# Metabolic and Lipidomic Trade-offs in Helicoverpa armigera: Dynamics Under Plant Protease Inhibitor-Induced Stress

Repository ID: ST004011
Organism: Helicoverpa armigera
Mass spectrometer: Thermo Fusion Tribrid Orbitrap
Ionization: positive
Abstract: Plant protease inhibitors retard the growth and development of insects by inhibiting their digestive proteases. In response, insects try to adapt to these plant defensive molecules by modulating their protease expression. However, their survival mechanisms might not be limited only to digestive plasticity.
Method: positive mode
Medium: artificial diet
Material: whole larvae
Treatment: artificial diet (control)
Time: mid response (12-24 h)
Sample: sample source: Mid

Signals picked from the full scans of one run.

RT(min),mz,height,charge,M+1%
9.81,510.484,7.1e4,-,-
9.81,354.371,6.1e4,-,-
9.84,716.519,4.8e5,-,-
9.84,469.325,3.8e5,1,42
9.84,918.440,1.8e5,-,-
9.84,598.500,1.0e5,-,-
9.84,445.285,9.7e4,-,-
9.84,475.375,8.5e4,-,-
9.87,447.344,7.9e5,1,39
9.87,1182.269,3.2e5,1,94
9.87,645.493,1.3e5,-,-
9.87,772.545,1.1e5,-,-
9.87,830.565,1.0e5,-,-
9.87,452.391,9.3e4,-,-
9.87,444.402,9.3e4,-,-
9.87,281.246,8.1e4,-,-
9.90,857.510,5.9e5,1,62
9.90,496.506,5.1e5,1,37
9.90,860.489,4.0e5,1,53
9.90,1181.310,2.5e5,2,154
9.90,879.491,2.3e5,-,-
9.90,393.406,1.3e5,-,-
9.90,610.500,1.1e5,-,-
9.90,864.554,1.1e5,-,-
9.90,315.251,9.1e4,-,-
9.90,263.235,6.7e4,-,-
9.93,1192.302,6.8e5,2,104
9.93,791.539,6.2e5,2,102
9.93,639.526,5.8e5,1,37
9.93,687.524,4.7e5,-,-
9.93,750.025,4.4e5,2,68
9.93,426.428,4.0e5,1,35
9.93,787.057,3.0e5,-,-
9.93,774.122,2.7e5,-,-
9.93,614.532,2.4e5,1,58
9.93,622.536,2.4e5,-,-
9.93,432.386,2.3e5,-,-
9.93,760.543,2.2e5,1,44
9.93,762.489,2.1e5,-,-
9.93,293.209,2.0e5,-,-
9.93,765.508,2.0e5,-,-
9.93,1006.492,2.0e5,1,39
9.93,887.509,1.7e5,1,69
9.93,652.546,1.7e5,-,-
9.93,511.325,1.5e5,-,-
9.93,533.337,1.4e5,-,-
9.93,670.557,1.4e5,-,-
9.93,775.111,1.3e5,-,-
9.93,788.073,1.3e5,-,-
9.93,746.559,1.3e5,-,-
9.93,661.510,1.3e5,-,-
9.93,664.453,1.3e5,-,-
9.93,299.256,1.3e5,-,-
9.93,566.474,1.1e5,-,-
9.93,622.520,1.0e5,-,-
9.93,454.459,9.4e4,-,-
9.96,824.587,7.7e5,1,41
9.96,700.487,7.4e5,1,43
9.96,780.604,5.4e5,1,47
9.96,431.383,4.0e5,-,-
9.96,600.516,2.9e5,-,-
9.96,429.086,1.3e5,-,-
9.96,798.558,8.1e4,1,73
9.96,1181.750,7.7e4,-,-
9.99,938.505,3.2e5,1,58
9.99,678.502,1.4e5,-,-
9.99,418.402,1.2e5,-,-
10.02,675.505,6.4e5,1,32
10.02,626.532,5.4e5,1,48
10.02,564.426,5.4e4,-,-
10.02,859.519,4.5e4,-,-
10.05,776.576,5.9e5,1,42
10.05,407.288,3.0e5,-,-
10.05,589.479,1.9e5,-,-
10.05,553.387,1.7e5,-,-
10.05,617.511,1.5e5,1,41
10.05,577.363,1.1e5,-,-
10.05,428.379,9.9e4,-,-
10.05,485.286,8.5e4,-,-
10.05,697.485,7.0e4,-,-
10.05,672.522,6.8e4,-,-
10.05,337.271,6.3e4,-,-
10.05,256.262,5.1e4,-,-
10.05,523.433,5.1e4,-,-
10.05,521.378,3.9e4,-,-
10.08,902.570,6.7e5,1,52
10.08,631.487,4.7e5,-,-
10.08,531.405,3.6e5,-,-
10.08,726.502,2.5e5,1,43
10.08,614.568,1.2e5,-,-
10.08,625.519,1.2e5,-,-
10.08,608.462,1.1e5,-,-
10.08,565.535,1.1e5,-,-
10.08,555.351,9.2e4,-,-
10.08,681.480,8.2e4,-,-
10.08,533.839,7.4e4,-,-
10.08,517.458,7.4e4,-,-
10.08,630.490,7.2e4,-,-
10.08,908.529,6.3e4,-,-
10.08,556.439,5.7e4,-,-
10.08,407.330,5.6e4,-,-
10.11,760.508,7.7e5,1,47
10.11,747.513,4.3e5,1,51
10.11,571.509,2.8e5,-,-
10.11,705.550,2.1e5,-,-
10.11,471.380,1.6e5,1,31
10.11,516.422,1.1e5,-,-
10.11,709.522,9.9e4,1,39
10.11,516.474,5.3e4,-,-
10.14,279.230,7.1e5,1,21
10.14,794.573,6.3e5,1,53
10.14,704.518,5.7e5,1,45
10.14,575.500,5.5e5,1,45
10.14,615.495,4.6e5,1,43
10.14,769.495,3.2e5,1,45
10.14,557.451,1.7e5,1,43
10.14,667.549,9.5e4,-,-
10.14,710.469,8.5e4,-,-
10.14,465.140,7.4e4,-,-
10.14,445.332,7.1e4,-,-
10.14,556.490,6.2e4,-,-
10.14,610.573,5.6e4,-,-
10.17,861.544,9.0e5,1,51
10.17,883.525,7.3e5,1,53
10.17,799.528,6.2e5,1,54
10.17,692.562,6.2e5,1,21
10.17,569.594,5.0e5,1,39
10.17,297.240,4.4e5,1,19
10.17,671.461,3.7e5,1,43
10.17,633.505,3.4e5,1,44
10.17,623.532,3.3e5,1,39
10.17,624.552,2.9e5,1,51
10.17,905.507,2.3e5,1,71
10.17,623.458,2.1e5,1,39
10.17,607.489,1.6e5,-,-
10.17,791.477,1.3e5,-,-
10.17,482.402,9.6e4,-,-
10.17,591.435,8.4e4,-,-
10.17,610.537,7.2e4,-,-
10.17,691.446,6.9e4,-,-
10.17,613.419,6.8e4,-,-
10.17,875.785,6.8e4,-,-
10.17,564.494,6.6e4,-,-
10.17,462.358,6.4e4,-,-
10.17,539.464,5.2e4,-,-
10.17,485.473,5.1e4,-,-
10.17,679.549,4.5e4,-,-
10.17,620.505,4.4e4,-,-
10.17,640.547,4.0e4,-,-
10.20,808.505,4.0e5,1,50
10.20,790.554,3.5e5,1,62
10.20,429.370,2.1e5,-,-
10.20,830.487,1.9e5,-,-
10.20,736.529,1.7e5,1,50
10.20,677.528,1.5e5,1,40
10.20,630.475,1.5e5,-,-
10.20,973.494,1.2e5,-,-
10.20,311.183,8.6e4,-,-
10.20,672.573,7.4e4,-,-
10.20,561.446,6.6e4,-,-
10.20,430.911,6.3e4,-,-
10.23,696.537,3.7e5,1,38
10.23,739.531,2.4e5,1,42
10.23,758.529,1.3e5,1,61
10.23,775.558,9.0e4,-,-
10.23,423.417,6.3e4,-,-
10.23,489.813,5.5e4,-,-
10.23,571.430,4.9e4,-,-
10.26,820.502,3.6e5,1,42
10.26,564.532,2.5e5,-,-
10.26,681.467,1.9e5,1,45
10.26,777.523,1.4e5,-,-
10.26,726.526,1.2e5,1,68
10.26,774.573,1.1e5,-,-
10.26,617.472,9.5e4,-,-
10.26,467.298,9.1e4,-,-
10.26,604.487,8.1e4,-,-
10.26,309.240,5.1e4,-,-
10.26,385.348,4.9e4,-,-
10.26,783.493,4.4e4,-,-
10.26,965.700,4.1e4,-,-
10.29,866.570,4.3e5,1,48
10.29,790.531,3.9e5,-,-
10.29,636.552,1.5e5,-,-
10.29,730.572,1.4e5,-,-
10.29,722.508,1.3e5,1,60
10.29,445.285,1.2e5,-,-
10.29,612.516,1.1e5,-,-
10.29,587.462,9.9e4,-,-
10.29,768.491,9.4e4,-,-
10.29,831.491,9.4e4,-,-
10.29,628.548,6.7e4,-,-
10.33,573.445,4.0e5,1,32
10.33,617.450,2.4e5,1,33
10.33,681.490,2.2e5,-,-
10.33,810.524,1.9e5,-,-
10.33,920.456,1.2e5,-,-
10.33,582.505,1.2e5,1,51
10.33,669.490,1.1e5,-,-
10.36,647.508,7.9e5,1,52
10.36,764.517,7.7e5,1,66
10.36,784.581,6.3e5,-,-
10.36,277.214,3.1e5,-,-
10.36,758.466,2.9e5,-,-
10.36,311.256,2.0e5,-,-
10.36,720.535,1.1e5,-,-
10.36,828.548,8.8e4,-,-
10.39,802.591,9.1e5,1,59
10.39,490.458,3.2e5,-,-
10.39,743.564,2.7e5,-,-
10.39,606.505,2.5e5,1,33
10.39,446.116,2.1e5,-,-
10.42,677.520,7.1e5,-,-
10.45,782.685,7.1e5,-,-
10.45,203.084,6.5e5,-,-
10.45,718.533,6.1e5,-,-
10.47,663.450,2.7e5,-,-
10.50,1175.304,3.1e5,-,-
10.53,463.143,6.5e5,-,-
10.59,787.580,8.1e5,-,-
10.59,1182.317,6.0e5,-,-
10.65,1183.321,7.2e5,-,-
10.65,704.565,6.8e5,-,-
10.65,791.538,4.8e5,-,-
10.65,571.509,4.8e5,-,-
10.65,333.297,2.7e5,-,-
10.65,710.554,2.7e5,-,-
10.65,580.498,2.7e5,-,-
10.68,537.484,5.8e5,-,-
10.68,1197.332,4.1e5,-,-
10.70,723.536,7.0e5,1,60
10.70,827.606,5.5e5,-,-
10.70,728.573,3.1e5,-,-
10.70,1155.320,2.8e5,-,-
10.76,552.467,2.7e5,-,-
10.79,541.510,9.0e5,-,-
10.79,700.567,8.5e5,-,-
10.79,577.479,8.4e5,1,58
10.79,673.525,8.0e5,1,32
10.79,603.492,7.5e5,-,-
10.79,727.571,7.4e5,-,-
10.79,657.502,6.6e5,1,53
10.79,801.542,6.2e5,-,-
10.79,878.569,6.1e5,1,50
10.79,691.535,5.8e5,1,56
10.79,532.467,5.8e5,-,-
10.79,1199.766,5.1e5,-,-
10.79,369.349,4.7e5,-,-
10.79,654.553,4.7e5,-,-
10.79,577.515,4.2e5,-,-
10.79,295.225,3.7e5,-,-
10.79,692.574,3.6e5,-,-
10.79,601.476,3.4e5,-,-
10.79,301.214,3.3e5,-,-
10.79,631.487,3.2e5,-,-
10.79,277.214,2.2e5,-,-
10.82,792.545,9.1e5,-,-
10.82,540.500,7.5e5,-,-
10.82,792.569,6.9e5,1,42
10.82,562.514,6.9e5,1,47
10.82,721.582,5.0e5,-,-
10.82,544.276,3.7e5,-,-
10.82,698.509,3.4e5,-,-
10.82,574.477,3.0e5,-,-
10.82,790.109,2.5e5,-,-
10.82,748.523,2.2e5,-,-
10.85,599.461,5.9e5,1,62
10.85,1174.301,3.4e5,-,-
10.85,906.601,3.2e5,-,-
10.85,589.477,1.9e5,-,-
10.88,581.510,8.1e5,1,44
10.88,760.481,6.6e5,1,56
10.88,716.548,6.3e5,-,-
10.88,810.521,5.9e5,1,60
10.88,598.537,5.4e5,1,55
10.88,559.469,3.7e5,-,-
10.88,580.490,3.4e5,-,-
10.88,691.571,2.7e5,-,-
10.91,567.495,6.1e5,-,-
10.91,584.521,5.4e5,1,25
10.91,549.484,3.4e5,-,-
10.91,815.558,2.3e5,-,-
10.91,597.626,2.1e5,-,-
10.91,694.575,1.5e5,-,-
10.94,427.249,6.6e5,-,-
10.94,703.604,5.9e5,-,-
10.94,750.538,2.9e5,-,-
10.97,601.515,6.3e5,-,-
10.97,742.584,3.4e5,-,-
10.97,569.329,2.0e5,-,-
11.00,754.530,5.2e5,-,-
11.00,664.543,3.1e5,-,-
11.00,607.388,2.6e5,-,-
11.00,297.240,1.3e5,-,-
11.03,556.526,5.7e5,-,-
11.03,786.496,5.6e5,-,-
11.03,624.414,1.4e5,-,-
11.06,628.547,8.4e5,1,44
11.06,766.533,6.8e5,-,-
11.08,752.406,6.0e5,-,-
11.08,764.799,5.8e5,-,-
11.08,594.514,2.8e5,-,-
11.08,767.562,2.3e5,-,-
11.11,602.518,4.6e5,-,-
11.11,802.602,4.4e5,-,-
11.11,814.553,4.0e5,-,-
11.14,202.076,5.3e5,-,-
11.17,704.518,7.1e5,1,55
11.17,865.573,6.7e5,-,-
11.17,708.572,3.6e5,-,-
11.20,1164.818,3.6e5,-,-
11.20,605.547,3.5e5,-,-
11.23,791.138,7.3e5,-,-
11.23,536.500,4.9e5,-,-
11.25,1186.846,7.5e5,1,103
11.25,796.520,2.9e5,-,-
11.28,700.523,8.9e5,1,49
11.28,1175.352,8.6e5,2,77
11.28,1161.342,7.0e5,-,-
11.28,809.585,5.6e5,-,-
11.28,554.547,5.1e5,-,-
11.28,592.563,4.2e5,-,-
11.28,740.541,3.6e5,-,-
11.31,1188.861,3.2e5,-,-
11.34,1198.347,7.8e5,2,131
11.34,1187.355,7.0e5,1,95
11.34,778.106,6.5e5,-,-
11.34,802.554,2.5e5,-,-
11.34,536.161,2.1e5,-,-
11.37,828.618,6.3e5,1,51
11.37,468.474,5.7e5,-,-
11.37,813.604,4.7e5,-,-
11.37,752.516,4.1e5,-,-
11.37,717.549,3.8e5,-,-
11.37,795.060,3.6e5,-,-
11.37,1172.332,3.0e5,2,203
11.37,555.550,2.1e5,-,-
11.40,832.577,6.8e5,1,40
11.40,822.534,6.6e5,1,52
11.40,848.534,6.5e5,1,39
11.40,594.505,5.4e5,-,-
11.40,738.584,4.4e5,-,-
11.40,584.521,4.1e5,-,-
11.40,598.537,2.3e5,-,-
11.40,333.297,2.1e5,-,-
11.43,587.461,3.5e5,-,-
11.43,739.587,3.4e5,-,-
11.46,497.453,4.7e5,1,31
11.46,577.515,4.6e5,-,-
11.46,556.526,4.2e5,1,39
11.46,792.624,3.9e5,-,-
11.46,908.615,2.9e5,-,-
11.46,510.484,2.8e5,-,-
11.46,620.521,1.9e5,-,-
11.46,514.479,1.9e5,-,-
11.49,561.484,8.8e5,1,39
11.49,769.579,5.7e5,-,-
11.49,755.600,1.9e5,-,-
11.52,748.522,8.8e5,1,56
11.52,802.591,8.8e5,1,50
11.52,711.536,7.2e5,1,49
11.52,739.568,6.0e5,-,-
11.52,602.508,5.5e5,-,-
11.52,944.749,5.0e5,1,70
11.52,746.608,4.5e5,-,-
11.52,572.484,3.4e5,-,-
11.52,550.515,3.0e5,-,-
11.52,750.581,2.8e5,-,-
11.52,1185.726,2.1e5,-,-
11.52,784.490,2.0e5,-,-
11.52,281.245,1.9e5,-,-
11.52,749.571,1.7e5,-,-
11.52,552.495,1.7e5,-,-
11.52,544.505,1.6e5,-,-
11.55,578.510,8.0e5,1,38
11.55,719.566,4.3e5,-,-
11.55,532.505,4.2e5,-,-
11.55,551.519,1.9e5,-,-
11.58,603.530,8.2e5,1,36
11.58,674.531,5.0e5,-,-
11.58,410.433,4.7e5,-,-
11.58,816.571,4.6e5,1,48
11.58,1177.001,4.6e5,1,85
11.58,745.512,4.0e5,-,-
11.58,705.576,2.5e5,-,-
11.58,612.552,2.1e5,-,-
11.58,293.209,1.9e5,-,-
11.58,579.495,1.5e5,-,-
11.60,744.581,7.3e5,1,54
11.60,338.274,4.3e5,-,-
11.60,595.525,3.0e5,-,-
11.60,638.605,1.9e5,-,-
11.60,573.486,1.9e5,-,-
11.63,714.538,6.8e5,-,-
11.63,634.562,4.5e5,1,44
11.63,573.521,4.0e5,-,-
11.63,591.495,3.7e5,1,42
11.63,792.543,3.7e5,-,-
11.63,634.576,2.8e5,-,-
11.63,333.297,1.7e5,-,-
